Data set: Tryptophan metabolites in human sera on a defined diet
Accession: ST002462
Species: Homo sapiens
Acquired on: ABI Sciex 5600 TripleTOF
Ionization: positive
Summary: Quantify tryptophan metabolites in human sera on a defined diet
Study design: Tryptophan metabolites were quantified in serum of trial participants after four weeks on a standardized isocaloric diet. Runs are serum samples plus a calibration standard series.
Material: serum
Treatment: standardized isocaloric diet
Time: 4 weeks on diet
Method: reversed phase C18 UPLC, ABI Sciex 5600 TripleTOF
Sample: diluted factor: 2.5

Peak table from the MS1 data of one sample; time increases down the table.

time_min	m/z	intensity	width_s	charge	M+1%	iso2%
3.84	189.028	1.0e2	18	-	-	-
3.84	91.513	8.4e1	16	-	-	-
3.84	201.978	8.3e1	28	-	-	-
3.84	119.099	7.6e1	48	-	-	-
3.84	102.064	7.4e1	48	-	-	-
3.84	124.050	6.5e1	14	-	-	-
3.84	200.149	5.2e1	28	-	-	-
3.84	57.939	4.2e1	23	-	-	-
3.84	150.141	4.0e1	16	-	-	-
3.84	142.953	3.5e1	18	-	-	-
3.87	195.122	6.1e2	14	-	-	-
3.87	139.089	2.0e2	11	-	-	-
3.91	170.102	1.3e2	11	-	-	-
3.91	241.139	9.9e1	14	-	-	-
3.95	146.073	1.8e2	12	-	-	-
3.95	60.084	1.7e2	11	-	-	-
3.95	138.069	8.5e1	21	-	-	-
3.95	227.964	7.3e1	32	-	-	-
3.95	115.063	5.3e1	23	-	-	-
3.95	197.153	3.8e1	18	-	-	-
3.99	225.097	2.2e2	16	-	-	-
3.99	136.935	1.9e2	30	-	-	-
3.99	149.075	1.2e2	23	-	-	-
3.99	124.052	1.2e2	16	-	-	-
3.99	140.084	1.1e2	25	-	-	-
3.99	197.937	1.1e2	18	-	-	-
3.99	158.019	1.1e2	21	-	-	-
3.99	172.151	1.0e2	21	-	-	-
3.99	137.110	1.0e2	34	-	-	-
3.99	184.118	9.2e1	18	-	-	-
3.99	157.115	7.5e1	34	-	-	-
3.99	108.970	5.4e1	23	-	-	-
3.99	68.998	4.9e1	28	-	-	-
3.99	105.964	3.7e1	9	-	-	-
4.03	114.101	9.1e2	9	-	-	-
4.03	270.922	9.6e1	39	-	-	-
4.03	131.129	6.4e1	18	-	-	-
4.03	199.191	6.4e1	44	-	-	-
4.07	225.984	1.3e2	39	-	-	-
4.07	202.132	1.2e2	16	-	-	-
